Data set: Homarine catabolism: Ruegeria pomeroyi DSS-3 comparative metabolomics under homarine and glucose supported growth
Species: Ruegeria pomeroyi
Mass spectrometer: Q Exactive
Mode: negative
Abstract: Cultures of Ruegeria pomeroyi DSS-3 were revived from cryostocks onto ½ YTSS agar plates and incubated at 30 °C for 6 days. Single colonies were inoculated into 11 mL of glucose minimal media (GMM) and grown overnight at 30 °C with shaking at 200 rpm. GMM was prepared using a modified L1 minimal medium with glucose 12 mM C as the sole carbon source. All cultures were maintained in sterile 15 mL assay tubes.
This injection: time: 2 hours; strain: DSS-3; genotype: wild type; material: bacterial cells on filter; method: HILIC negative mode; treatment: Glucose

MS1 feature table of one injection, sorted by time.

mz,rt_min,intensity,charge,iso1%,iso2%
61.0264,10.86,5.8e4,-,-,-
195.9053,10.86,5.4e4,-,-,-
473.2823,10.86,5.2e4,-,-,-
146.0238,10.86,4.2e4,-,-,-
82.9597,10.86,3.7e4,-,-,-
116.9274,10.88,2.8e5,-,-,-
90.9701,10.88,1.8e5,-,-,-
214.0799,10.88,1.2e5,-,-,-
332.8841,10.88,7.2e4,-,-,-
74.9925,10.88,4.9e4,-,-,-
253.0564,10.89,9.9e4,-,-,-
218.9630,10.89,5.0e4,-,-,-
107.0371,10.89,4.7e4,-,-,-
84.9894,10.89,4.1e4,-,-,-
130.0400,10.91,1.8e5,-,-,-
86.0235,10.91,1.7e5,-,-,-
213.0736,10.91,1.5e5,-,-,-
107.0239,10.91,1.3e5,-,-,-
294.8881,10.91,6.7e4,-,-,-
123.0189,10.91,4.6e4,-,-,-
133.0590,10.91,4.1e4,-,-,-
125.8987,10.91,3.5e4,-,-,-
173.0449,10.93,1.2e5,-,-,-
160.0507,10.93,5.6e4,-,-,-
126.0297,10.93,3.6e4,-,-,-
117.0910,10.94,6.4e4,-,-,-
221.1543,10.94,5.0e4,-,-,-
283.6374,10.94,4.1e4,-,-,-
71.0126,10.96,5.7e4,-,-,-
115.0025,10.96,5.5e4,-,-,-
108.9951,10.96,5.4e4,-,-,-
72.9919,10.98,7.9e4,-,-,-
185.0822,10.98,3.8e4,-,-,-
61.0020,10.99,1.4e5,-,-,-
172.0620,10.99,8.2e4,-,-,-
78.9656,11.01,1.3e5,-,-,-
146.0714,11.01,9.4e4,-,-,-
191.0932,11.01,4.7e4,-,-,-
129.0294,11.01,4.2e4,-,-,-
210.0589,11.02,1.0e5,-,-,-
207.0358,11.02,8.7e4,-,-,-
226.8421,11.02,5.4e4,-,-,-
129.0546,11.02,5.1e4,-,-,-
163.0616,11.04,1.8e5,-,-,-
159.0667,11.04,1.7e5,-,-,-
82.0398,11.04,1.6e5,-,-,-
133.0509,11.04,1.6e5,-,-,-
138.0662,11.04,1.3e5,-,-,-
175.0615,11.04,1.1e5,-,-,-
100.9449,11.04,9.9e4,-,-,-
72.0079,11.04,6.3e4,-,-,-
229.0439,11.04,5.7e4,-,-,-
108.0555,11.04,5.2e4,-,-,-
103.0388,11.04,5.0e4,-,-,-
362.9912,11.04,4.5e4,-,-,-
118.0497,11.04,3.6e4,-,-,-
88.0391,11.05,2.3e5,-,-,-
131.0353,11.05,1.8e5,-,-,-
122.0348,11.05,1.7e5,-,-,-
341.0091,11.05,1.0e5,-,-,-
198.0780,11.05,8.8e4,-,-,-
187.0615,11.05,5.1e4,-,-,-
61.0074,11.05,4.0e4,-,-,-
92.0493,11.07,9.1e4,-,-,-
398.0046,11.08,5.8e4,-,-,-
61.0266,11.08,5.3e4,-,-,-
509.0598,11.08,4.9e4,-,-,-
129.0376,11.08,4.3e4,-,-,-
481.1639,11.10,8.6e4,-,-,-
101.0708,11.10,6.8e4,-,-,-
335.0951,11.10,6.5e4,-,-,-
171.1382,11.10,4.7e4,-,-,-
137.0346,11.12,9.1e4,-,-,-
131.0452,11.12,6.7e4,-,-,-
226.8381,11.12,5.2e4,-,-,-
519.0920,11.13,8.2e4,-,-,-
291.1311,11.13,7.7e4,-,-,-
397.0043,11.15,3.3e5,-,-,-
61.0167,11.15,2.3e5,-,-,-
61.9981,11.15,1.1e5,-,-,-
146.0580,11.15,9.6e4,-,-,-
144.0557,11.15,7.6e4,-,-,-
378.9940,11.15,6.1e4,-,-,-
116.0242,11.15,6.1e4,-,-,-
113.0345,11.15,6.1e4,-,-,-
202.0728,11.15,5.7e4,-,-,-
133.0590,11.15,5.3e4,-,-,-
94.0286,11.15,4.6e4,-,-,-
346.0558,11.18,2.1e5,-,-,-
350.0439,11.18,6.4e4,-,-,-
429.0181,11.18,5.6e4,-,-,-
87.0188,11.18,4.7e4,-,-,-
67.0289,11.21,5.2e4,-,-,-
84.9895,11.21,4.2e4,-,-,-
61.0022,11.22,8.0e4,-,-,-
293.8910,11.22,6.0e4,-,-,-
684.0834,11.22,5.2e4,-,-,-
89.0232,11.22,4.9e4,-,-,-
161.0449,11.24,1.1e5,-,-,-
373.0228,11.24,8.1e4,-,-,-
61.0270,11.24,6.4e4,-,-,-
239.1399,11.24,5.6e4,-,-,-
540.0536,11.25,1.5e5,-,-,-
128.0091,11.25,4.2e4,-,-,-
66.0085,11.27,8.0e4,-,-,-
131.0352,11.29,2.0e5,-,-,-
93.0082,11.29,9.6e4,-,-,-
177.0773,11.29,8.4e4,-,-,-
149.0458,11.29,6.7e4,-,-,-
68.9945,11.29,5.1e4,-,-,-
78.9578,11.30,4.5e4,-,-,-
134.8641,11.32,1.2e5,-,-,-
112.0392,11.32,7.9e4,-,-,-
96.0555,11.32,7.0e4,-,-,-
63.9994,11.35,8.5e4,-,-,-
95.0238,11.36,1.3e5,-,-,-
475.9655,11.36,6.6e4,-,-,-
170.9960,11.36,6.3e4,-,-,-
118.0399,11.38,2.7e5,-,-,-
121.0508,11.38,2.6e5,-,-,-
105.0446,11.38,2.0e5,-,-,-
186.0778,11.38,1.4e5,-,-,-
147.0666,11.38,1.3e5,-,-,-
219.0982,11.38,7.9e4,-,-,-
119.0238,11.38,7.9e4,-,-,-
96.0078,11.38,6.0e4,-,-,-
328.0585,11.39,1.9e5,-,-,-
91.0208,11.39,1.5e5,-,-,-
93.0333,11.41,2.1e5,-,-,-
61.0028,11.41,1.7e5,-,-,-
111.0188,11.41,7.2e4,-,-,-
144.0656,11.41,7.2e4,-,-,-
359.0450,11.41,6.2e4,-,-,-
366.9904,11.42,1.4e5,-,-,-
322.0077,11.42,8.2e4,-,-,-
215.0737,11.44,2.1e5,-,-,-
100.9449,11.44,1.2e5,-,-,-
141.0003,11.44,1.0e5,-,-,-
121.0396,11.44,1.0e5,-,-,-
397.9883,11.45,3.6e5,-,-,-
152.5337,11.45,1.6e5,-,-,-
284.2676,11.45,8.0e4,-,-,-
140.9851,11.45,5.9e4,-,-,-
231.0983,11.47,2.6e5,-,-,-
132.8668,11.48,1.7e5,-,-,-
157.1225,11.48,1.7e5,-,-,-
321.0876,11.50,2.0e5,-,-,-
184.0012,11.50,1.6e5,-,-,-
205.1593,11.50,1.3e5,-,-,-
475.1115,11.50,1.0e5,-,-,-
273.0731,11.50,9.1e4,-,-,-
181.0135,11.52,1.5e5,-,-,-
129.0183,11.53,3.0e5,-,-,-
120.0556,11.53,2.8e5,-,-,-
118.0400,11.53,2.7e5,-,-,-
136.0506,11.53,2.6e5,-,-,-
331.0554,11.53,2.5e5,-,-,-
150.0663,11.53,2.2e5,-,-,-
131.0353,11.53,2.2e5,-,-,-
98.0235,11.53,2.1e5,-,-,-
124.0506,11.53,1.8e5,-,-,-
202.0028,11.53,1.5e5,-,-,-
162.0664,11.53,1.5e5,-,-,-
111.0552,11.53,1.2e5,-,-,-
82.0286,11.55,3.3e5,-,-,-
68.0130,11.55,2.9e5,-,-,-
92.0242,11.55,2.9e5,-,-,-
65.0133,11.55,2.5e5,-,-,-
82.0398,11.55,2.5e5,-,-,-
163.0616,11.55,2.5e5,-,-,-
171.0668,11.55,2.5e5,-,-,-
105.0446,11.55,2.4e5,-,-,-
157.0509,11.55,2.1e5,-,-,-
107.0239,11.55,2.1e5,-,-,-
74.0235,11.55,1.9e5,-,-,-
86.0235,11.55,1.9e5,-,-,-
84.0079,11.55,1.8e5,-,-,-
133.0510,11.55,1.8e5,-,-,-
123.0553,11.55,1.7e5,-,-,-
134.0349,11.55,1.7e5,-,-,-
122.0348,11.55,1.7e5,-,-,-
175.0466,11.55,1.6e5,-,-,-
147.0665,11.55,1.4e5,-,-,-
85.0283,11.55,1.3e5,-,-,-
108.0192,11.55,1.1e5,-,-,-
114.0185,11.55,1.0e5,-,-,-
77.9683,11.56,1.8e5,-,-,-
186.0777,11.56,1.4e5,-,-,-
138.0186,11.56,1.3e5,-,-,-
123.9450,11.56,1.0e5,-,-,-
184.0066,11.58,1.9e5,-,-,-
226.8348,11.58,1.4e5,-,-,-
104.0341,11.58,1.2e5,-,-,-
123.9911,11.58,1.0e5,-,-,-
61.1154,11.59,2.5e5,-,-,-
487.3636,11.59,1.6e5,-,-,-
61.9981,11.59,1.5e5,-,-,-
145.5887,11.59,1.4e5,-,-,-
146.5032,11.59,1.3e5,-,-,-
61.0268,11.59,1.1e5,-,-,-
61.0165,11.61,3.4e5,-,-,-
96.9836,11.61,2.2e5,-,-,-
87.0439,11.61,2.0e5,-,-,-
100.0392,11.61,1.9e5,-,-,-
115.0753,11.61,1.9e5,-,-,-
214.0804,11.61,1.7e5,-,-,-
61.0138,11.61,1.3e5,-,-,-
337.0630,11.62,2.8e5,-,-,-
61.0360,11.62,2.1e5,-,-,-
101.0596,11.62,1.7e5,-,-,-
96.9589,11.62,1.5e5,-,-,-
487.3461,11.62,1.2e5,-,-,-
256.2363,11.64,1.3e5,-,-,-
213.0734,11.65,1.6e5,-,-,-
63.9994,11.65,1.2e5,-,-,-
112.9981,11.65,1.0e5,-,-,-
217.0826,11.69,3.7e5,-,-,-
99.0188,11.70,1.1e5,-,-,-
121.0508,11.72,1.6e5,-,-,-
150.0663,11.72,1.3e5,-,-,-
121.0396,11.72,9.0e4,-,-,-
484.1167,11.72,8.2e4,-,-,-
140.9850,11.72,5.4e4,-,-,-
95.9749,11.73,6.6e4,-,-,-
273.0729,11.75,1.1e5,-,-,-
359.0449,11.75,9.1e4,-,-,-
382.1002,11.75,8.2e4,-,-,-
163.0616,11.77,1.8e5,-,-,-
134.0350,11.77,1.5e5,-,-,-
147.0666,11.77,1.4e5,-,-,-
159.0667,11.77,1.4e5,-,-,-
175.0616,11.77,8.5e4,-,-,-
162.0665,11.77,7.9e4,-,-,-
152.0343,11.77,6.4e4,-,-,-
522.1837,11.78,1.2e5,-,-,-
117.0909,11.80,6.3e4,-,-,-
116.0342,11.80,5.8e4,-,-,-
72.0079,11.80,5.7e4,-,-,-
108.9951,11.80,5.2e4,-,-,-
208.0198,11.81,6.0e4,-,-,-
499.1989,11.83,1.4e5,-,-,-
237.1242,11.83,1.1e5,-,-,-
103.9977,11.83,3.9e4,-,-,-
351.1426,11.83,3.8e4,-,-,-
389.1260,11.85,1.2e5,-,-,-
399.1545,11.85,1.0e5,-,-,-
239.1397,11.85,5.4e4,-,-,-
84.9894,11.85,4.4e4,-,-,-
160.0606,11.86,1.4e5,-,-,-
416.1447,11.86,1.4e5,-,-,-
355.1533,11.86,9.2e4,-,-,-
65.0132,11.88,1.9e5,-,-,-
210.9312,11.88,7.1e4,-,-,-
112.0141,11.88,5.7e4,-,-,-
103.0025,11.88,4.7e4,-,-,-
78.9577,11.88,4.4e4,-,-,-
124.0505,11.89,1.1e5,-,-,-
113.0345,11.89,4.7e4,-,-,-
391.1233,11.89,4.1e4,-,-,-
126.0297,11.89,3.9e4,-,-,-
486.1865,11.91,3.0e5,-,-,-
375.1310,11.91,1.6e5,-,-,-
144.0557,11.92,8.9e4,-,-,-
80.9156,11.92,6.3e4,-,-,-
473.2827,11.92,4.6e4,-,-,-
485.1831,11.92,4.3e4,-,-,-
97.0282,11.94,1.0e5,-,-,-
469.1963,11.94,9.6e4,-,-,-
74.9925,11.94,7.0e4,-,-,-
301.0651,11.94,6.3e4,-,-,-
148.0507,11.96,1.6e5,-,-,-
289.0052,11.96,1.2e5,-,-,-
114.0185,11.96,9.7e4,-,-,-
61.0141,11.96,7.2e4,-,-,-
184.0622,11.96,4.3e4,-,-,-
137.0209,11.96,4.0e4,-,-,-
152.0456,11.96,4.0e4,-,-,-
71.0490,11.97,7.1e4,-,-,-
287.0497,11.97,4.2e4,-,-,-
88.0391,11.99,4.1e5,-,-,-
305.9954,11.99,1.4e5,-,-,-
383.9727,11.99,1.1e5,-,-,-
115.0025,11.99,1.0e5,-,-,-
116.0341,12.00,5.1e4,-,-,-
154.0112,12.02,1.2e5,-,-,-
227.2013,12.02,3.9e4,-,-,-
66.0085,12.04,3.4e5,-,-,-
123.9009,12.04,9.7e4,-,-,-
145.0610,12.04,8.0e4,-,-,-
134.8642,12.04,6.3e4,-,-,-
133.0325,12.05,1.3e5,-,-,-
235.9533,12.05,1.2e5,-,-,-
157.0113,12.05,4.9e4,-,-,-
341.9927,12.05,4.9e4,-,-,-
144.9744,12.05,4.4e4,-,-,-
105.9347,12.05,4.4e4,-,-,-
61.0165,12.07,1.4e5,-,-,-
89.0231,12.08,5.2e4,-,-,-
156.9432,12.10,1.7e5,-,-,-
174.0399,12.10,1.3e5,-,-,-
133.0590,12.10,4.9e4,-,-,-
233.9239,12.12,1.7e5,-,-,-
313.9311,12.12,9.8e4,-,-,-
286.9120,12.12,8.4e4,-,-,-
354.8660,12.12,4.3e4,-,-,-
146.0237,12.12,3.5e4,-,-,-
310.9021,12.13,4.1e5,-,-,-
175.0617,12.13,1.1e5,-,-,-
108.0191,12.13,9.6e4,-,-,-
370.8686,12.13,9.1e4,-,-,-
149.0459,12.13,8.7e4,-,-,-
185.0561,12.13,5.8e4,-,-,-
172.0621,12.13,5.7e4,-,-,-
61.0266,12.13,5.1e4,-,-,-
61.0031,12.13,4.9e4,-,-,-
160.0507,12.13,4.7e4,-,-,-
248.0776,12.13,4.1e4,-,-,-
171.0056,12.15,2.7e5,-,-,-
208.9341,12.15,1.3e5,-,-,-
234.9213,12.15,1.3e5,-,-,-
304.1152,12.15,9.3e4,-,-,-
311.9017,12.15,8.7e4,-,-,-
203.0668,12.15,8.5e4,-,-,-
293.8910,12.15,8.1e4,-,-,-
292.8915,12.17,2.6e5,-,-,-
131.0352,12.17,1.7e5,-,-,-
130.0400,12.17,1.4e5,-,-,-
157.0510,12.17,1.4e5,-,-,-
80.0105,12.17,8.5e4,-,-,-
90.0085,12.17,6.6e4,-,-,-
202.0727,12.17,5.4e4,-,-,-
127.0502,12.17,4.7e4,-,-,-
156.9541,12.17,4.1e4,-,-,-
194.9392,12.18,2.3e5,-,-,-
150.0663,12.18,1.4e5,-,-,-
122.0348,12.18,1.3e5,-,-,-
296.0863,12.18,6.6e4,-,-,-
120.0556,12.20,2.3e5,-,-,-
161.0449,12.20,9.9e4,-,-,-
235.1211,12.20,5.9e4,-,-,-
123.0189,12.20,4.8e4,-,-,-
145.0510,12.22,3.4e5,-,-,-
155.9460,12.22,2.3e5,-,-,-
136.0506,12.22,2.3e5,-,-,-
121.0507,12.22,2.0e5,-,-,-
98.0235,12.22,1.8e5,-,-,-
110.0348,12.22,1.5e5,-,-,-
159.0667,12.22,1.3e5,-,-,-
107.0432,12.22,1.3e5,-,-,-
111.0552,12.22,1.1e5,-,-,-
138.0662,12.22,9.1e4,-,-,-
93.0082,12.22,8.1e4,-,-,-
129.0182,12.22,6.6e4,-,-,-
134.9720,12.22,6.5e4,-,-,-
146.0714,12.22,6.4e4,-,-,-
164.0457,12.22,5.3e4,-,-,-
119.0603,12.22,4.8e4,-,-,-
216.0886,12.22,4.7e4,-,-,-
77.0534,12.23,3.3e5,-,-,-
103.0388,12.23,4.8e4,-,-,-
294.8882,12.23,4.7e4,-,-,-
152.0343,12.23,3.9e4,-,-,-
78.9578,12.23,3.7e4,-,-,-
198.0780,12.25,5.9e4,-,-,-
67.0289,12.25,5.3e4,-,-,-
133.0396,12.25,4.6e4,-,-,-
184.0619,12.25,4.1e4,-,-,-
166.0613,12.25,3.8e4,-,-,-
102.0264,12.27,1.1e5,-,-,-
120.0370,12.27,9.4e4,-,-,-
228.9316,12.27,5.0e4,-,-,-
332.8839,12.27,4.9e4,-,-,-
65.9973,12.29,1.3e5,-,-,-
312.8989,12.29,7.4e4,-,-,-
192.9973,12.29,7.2e4,-,-,-
177.0399,12.30,6.5e4,-,-,-
227.2013,12.30,3.7e4,-,-,-
323.0286,12.32,6.2e4,-,-,-
218.9630,12.32,3.5e4,-,-,-
61.0165,12.33,1.6e5,-,-,-
61.0078,12.33,5.1e4,-,-,-
167.9963,12.35,9.2e4,-,-,-
170.0089,12.35,8.6e4,-,-,-
138.0298,12.35,4.8e4,-,-,-
61.0174,12.37,1.3e5,-,-,-
173.0106,12.37,5.6e4,-,-,-
233.0776,12.37,5.3e4,-,-,-
388.9337,12.37,5.0e4,-,-,-
396.9566,12.38,1.2e5,-,-,-
163.0240,12.38,6.3e4,-,-,-
61.0261,12.38,4.7e4,-,-,-
313.0177,12.40,4.6e4,-,-,-
166.9953,12.42,1.9e5,-,-,-
318.9793,12.42,1.1e5,-,-,-
99.0076,12.42,6.3e4,-,-,-
115.0056,12.42,5.3e4,-,-,-
103.0388,12.42,4.2e4,-,-,-
206.9881,12.43,7.1e4,-,-,-
195.0293,12.43,4.0e4,-,-,-
362.9435,12.43,4.0e4,-,-,-
